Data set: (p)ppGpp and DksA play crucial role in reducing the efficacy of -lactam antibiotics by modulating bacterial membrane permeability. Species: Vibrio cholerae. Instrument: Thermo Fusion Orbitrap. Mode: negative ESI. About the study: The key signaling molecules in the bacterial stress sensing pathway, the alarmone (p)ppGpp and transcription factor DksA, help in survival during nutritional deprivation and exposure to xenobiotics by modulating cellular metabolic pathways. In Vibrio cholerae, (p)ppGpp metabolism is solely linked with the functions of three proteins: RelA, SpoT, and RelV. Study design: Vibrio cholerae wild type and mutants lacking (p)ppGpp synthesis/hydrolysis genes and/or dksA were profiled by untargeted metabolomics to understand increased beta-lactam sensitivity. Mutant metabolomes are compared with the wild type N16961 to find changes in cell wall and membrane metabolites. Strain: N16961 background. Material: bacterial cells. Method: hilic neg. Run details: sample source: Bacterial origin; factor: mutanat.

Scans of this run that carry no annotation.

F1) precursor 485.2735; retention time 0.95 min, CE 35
470.2576;438
469.2508;999
421.3107;260
280.1231;386
78.9587;264
62.9638;389

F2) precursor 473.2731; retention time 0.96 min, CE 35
458.2568;115
457.2508;470
267.1151;127
205.1594;999

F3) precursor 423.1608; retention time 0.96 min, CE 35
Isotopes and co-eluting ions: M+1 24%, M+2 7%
339.1993;270
326.1865;83
325.1837;999
184.0193;31
183.0116;149
82.9604;36
80.9648;59

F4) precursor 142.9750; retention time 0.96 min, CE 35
59.0135;999

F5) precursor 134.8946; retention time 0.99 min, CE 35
134.8942;999
107.0500;63
99.9253;518
96.0710;71
59.0134;110

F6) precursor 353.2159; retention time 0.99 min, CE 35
353.2167;253
309.3072;88
308.3032;151
286.7941;30
262.8642;30
183.0116;206
122.9751;67
96.9597;999
79.9568;84
59.0134;40

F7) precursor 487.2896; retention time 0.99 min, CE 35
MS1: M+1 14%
487.2885;999
471.2575;34
389.0309;39
366.3655;15
320.0861;15
250.9841;22
242.9944;16
234.8195;15
193.9648;13
189.8828;13
171.1989;14
150.0159;20
150.0072;15
149.9989;18
149.9803;18
104.0775;14
72.9927;17
56.0768;15

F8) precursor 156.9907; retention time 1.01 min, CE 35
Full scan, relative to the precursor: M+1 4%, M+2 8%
59.0135;999

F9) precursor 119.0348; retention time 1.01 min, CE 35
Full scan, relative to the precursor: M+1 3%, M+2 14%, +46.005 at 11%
59.0135;999

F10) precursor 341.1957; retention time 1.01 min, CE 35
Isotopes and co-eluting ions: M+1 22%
341.1936;999
307.8678;30
281.2480;762
185.0163;61
185.0076;445
184.0148;120
183.0115;147
174.1899;33
173.0503;29
92.9708;30
89.9660;32
80.9500;31
59.0134;58

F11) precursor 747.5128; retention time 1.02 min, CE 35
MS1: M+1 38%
747.5125;690
283.2634;116
282.2515;241
281.2481;759
255.2347;233
255.2210;70
254.2203;509
253.2169;999
171.0058;47
152.9953;185
78.9586;82

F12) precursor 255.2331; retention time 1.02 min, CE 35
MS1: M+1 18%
255.2326;999
59.0135;11

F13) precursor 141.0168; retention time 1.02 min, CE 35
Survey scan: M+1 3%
59.0135;999

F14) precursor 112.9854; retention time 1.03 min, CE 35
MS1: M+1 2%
68.9954;999

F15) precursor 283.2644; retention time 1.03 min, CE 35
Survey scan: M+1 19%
283.2638;999

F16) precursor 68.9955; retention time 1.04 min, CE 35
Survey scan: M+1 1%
54.3447;999
53.1522;960

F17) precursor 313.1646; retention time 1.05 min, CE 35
313.1647;87
253.2168;999
223.0279;28
185.0072;51
93.0009;75
92.0210;24
91.0217;664
74.9904;195
59.0135;44

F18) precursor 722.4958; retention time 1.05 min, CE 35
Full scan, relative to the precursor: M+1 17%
722.4955;807
617.2307;38
616.5991;36
306.3580;35
258.2408;42
257.2389;164
256.2369;445
255.2335;240
255.2225;336
254.2203;999
253.2169;686
243.0345;32
201.8335;34
152.9952;186
113.0452;32
112.9852;36
78.9585;83
69.9577;32

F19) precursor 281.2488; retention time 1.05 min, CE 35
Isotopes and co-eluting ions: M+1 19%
281.2482;999

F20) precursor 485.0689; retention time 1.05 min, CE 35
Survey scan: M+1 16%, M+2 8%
388.0345;94
387.0339;999
367.0277;395
327.0162;281
309.0062;287
307.0098;216
288.9996;210
268.9933;111
259.0091;86
256.2356;162
255.2326;160
248.9880;377
240.9987;394
230.9778;482
228.2040;119
227.2011;131
152.9839;116
96.9921;140

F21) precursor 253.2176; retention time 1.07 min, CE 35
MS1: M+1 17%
253.2169;999

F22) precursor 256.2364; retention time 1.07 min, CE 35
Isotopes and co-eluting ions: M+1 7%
256.2360;999
59.0134;5

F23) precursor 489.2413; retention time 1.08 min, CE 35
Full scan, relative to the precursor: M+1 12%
427.2159;25
359.1531;53
113.9885;82
112.9852;999
68.9954;517
59.0134;21

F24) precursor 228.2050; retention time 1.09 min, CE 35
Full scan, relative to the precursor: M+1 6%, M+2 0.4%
228.2046;999
227.2012;116

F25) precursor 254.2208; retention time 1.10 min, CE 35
254.2203;999
59.0135;52

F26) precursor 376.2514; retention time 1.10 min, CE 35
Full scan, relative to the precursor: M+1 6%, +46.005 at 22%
376.2504;999
360.2196;6
318.1717;9
292.1929;11
291.1896;18
290.1841;9
234.1147;17
233.1125;29
232.1087;14
101.0604;7

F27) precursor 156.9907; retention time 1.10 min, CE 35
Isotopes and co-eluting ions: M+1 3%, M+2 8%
59.0135;999

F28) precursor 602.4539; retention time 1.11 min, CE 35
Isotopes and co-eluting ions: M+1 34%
375.2476;60
374.2444;999
227.2013;275

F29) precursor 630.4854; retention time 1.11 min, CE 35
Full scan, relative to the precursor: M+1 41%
375.2476;76
374.2443;999
255.2326;275

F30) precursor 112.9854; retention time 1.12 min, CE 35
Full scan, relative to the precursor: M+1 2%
68.9954;999
